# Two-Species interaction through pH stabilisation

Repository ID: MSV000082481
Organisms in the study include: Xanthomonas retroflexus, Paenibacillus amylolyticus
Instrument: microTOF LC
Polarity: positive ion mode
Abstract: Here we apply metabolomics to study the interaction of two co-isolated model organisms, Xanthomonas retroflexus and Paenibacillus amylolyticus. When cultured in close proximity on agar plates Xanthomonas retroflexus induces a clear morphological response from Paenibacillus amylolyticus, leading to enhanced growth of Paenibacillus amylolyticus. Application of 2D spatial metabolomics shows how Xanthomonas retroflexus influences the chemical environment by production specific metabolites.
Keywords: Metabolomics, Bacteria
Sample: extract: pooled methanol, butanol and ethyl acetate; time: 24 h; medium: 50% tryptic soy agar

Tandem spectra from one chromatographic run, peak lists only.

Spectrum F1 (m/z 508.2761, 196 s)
120.101 / 20; 129.120 / 12; 136.094 / 43;
147.131 / 9; 155.098 / 52; 183.163 / 36;
217.145 / 59; 218.150 / 9; 226.166 / 16;
229.168 / 12; 233.140 / 30; 240.182 / 23;
244.177 / 88; 245.146 / 25; 252.145 / 27;
261.135 / 22; 304.700 / 19; 337.231 / 100;
338.235 / 20; 365.224 / 44; 366.222 / 11;
484.289 / 11

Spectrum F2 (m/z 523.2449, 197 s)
116.090 / 14; 120.101 / 20; 136.093 / 41;
137.095 / 5; 155.099 / 5; 217.146 / 100;
218.150 / 11; 233.140 / 88; 234.142 / 17;
235.155 / 6; 245.139 / 60; 246.143 / 16;
261.135 / 74; 262.139 / 13; 263.150 / 62;
264.153 / 7; 360.202 / 15; 408.193 / 7

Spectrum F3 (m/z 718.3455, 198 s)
120.102 / 4; 147.093 / 8; 155.133 / 3;
195.125 / 2; 197.139 / 2; 203.134 / 13;
204.134 / 2; 217.147 / 6; 227.114 / 4;
231.127 / 16; 244.140 / 47; 245.141 / 10;
246.140 / 2; 324.163 / 3; 328.172 / 3;
341.189 / 100; 342.192 / 14; 343.191 / 3;
360.178 / 2; 378.193 / 2; 404.168 / 5;
488.250 / 4

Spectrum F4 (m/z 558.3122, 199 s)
120.103 / 2; 155.098 / 2; 171.095 / 2;
171.165 / 4; 183.162 / 3; 195.123 / 3;
199.155 / 5; 211.154 / 3; 217.145 / 2;
263.150 / 100; 264.153 / 15; 265.152 / 2;
327.211 / 2; 337.230 / 2; 360.199 / 73;
361.202 / 15; 362.204 / 2

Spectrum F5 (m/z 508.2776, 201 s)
120.101 / 13; 130.105 / 10; 136.094 / 38;
147.129 / 12; 155.097 / 41; 183.162 / 37;
217.147 / 61; 218.148 / 9; 226.166 / 16;
233.141 / 30; 240.182 / 21; 244.178 / 100;
245.153 / 15; 252.146 / 28; 261.133 / 20;
304.703 / 15; 337.231 / 100; 338.234 / 20;
365.223 / 52; 366.228 / 12; 399.204 / 10;
484.290 / 12

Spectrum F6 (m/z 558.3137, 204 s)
136.092 / 11; 155.099 / 8; 183.162 / 12;
217.141 / 7; 244.171 / 8; 263.148 / 100;
264.150 / 15; 337.231 / 17; 338.236 / 5;
360.197 / 70; 361.201 / 13

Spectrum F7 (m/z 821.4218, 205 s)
127.106 / 11; 155.100 / 13; 169.149 / 54;
197.142 / 15; 215.152 / 100; 216.157 / 12;
226.163 / 8; 241.092 / 8; 272.170 / 39;
310.216 / 9; 338.142 / 54; 351.206 / 7;
367.241 / 14; 385.253 / 13; 391.198 / 7;
409.213 / 40; 410.219 / 13; 437.208 / 82;
438.212 / 16; 550.290 / 13; 581.371 / 10;
607.312 / 7

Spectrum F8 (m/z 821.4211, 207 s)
127.106 / 8; 155.099 / 15; 169.149 / 64;
197.143 / 12; 215.151 / 100; 216.155 / 11;
272.170 / 37; 310.220 / 8; 338.141 / 43;
339.142 / 11; 351.210 / 9; 367.241 / 9;
379.202 / 8; 385.251 / 13; 409.212 / 50;
410.211 / 8; 437.207 / 63; 438.211 / 14;
478.271 / 7; 550.294 / 10; 581.369 / 11;
607.306 / 6

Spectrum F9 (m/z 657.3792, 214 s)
126.073 / 1; 167.129 / 2; 169.148 / 1;
171.096 / 1; 171.164 / 10; 195.123 / 2;
197.142 / 3; 199.157 / 11; 200.159 / 2;
213.136 / 2; 229.160 / 1; 263.150 / 57;
264.154 / 12; 265.158 / 1; 280.211 / 2;
296.207 / 2; 298.221 / 2; 360.199 / 100;
361.201 / 19; 362.201 / 3; 395.265 / 2;
459.267 / 1

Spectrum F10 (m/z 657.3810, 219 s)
98.082 / 1; 120.104 / 1; 167.132 / 1;
169.148 / 2; 171.164 / 5; 195.128 / 3;
197.142 / 6; 199.158 / 11; 200.158 / 2;
244.137 / 1; 263.150 / 57; 264.152 / 7;
280.211 / 1; 296.206 / 3; 298.221 / 2;
324.191 / 2; 360.198 / 100; 361.200 / 21;
362.207 / 4; 395.268 / 2; 459.262 / 2

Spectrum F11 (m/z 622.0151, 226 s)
171.095 / 9; 245.948 / 10; 267.948 / 11;
269.947 / 9; 289.955 / 15; 291.944 / 13;
318.185 / 11; 329.968 / 9; 331.962 / 19;
351.975 / 22; 373.967 / 12; 393.978 / 41;
411.990 / 9; 413.979 / 24; 415.974 / 19;
455.991 / 24; 475.998 / 24; 477.990 / 46;
540.010 / 100; 541.009 / 16; 558.020 / 32;
559.034 / 9

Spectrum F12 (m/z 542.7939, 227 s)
119.101 / 10; 169.149 / 18; 197.141 / 36;
199.123 / 7; 212.119 / 5; 213.105 / 7;
230.126 / 27; 231.132 / 5; 252.116 / 6;
263.150 / 100; 264.151 / 22; 265.151 / 5;
280.175 / 6; 296.206 / 26; 297.206 / 7;
298.189 / 13; 331.172 / 16; 360.199 / 63;
361.204 / 13; 395.267 / 5; 397.252 / 5;
527.284 / 5
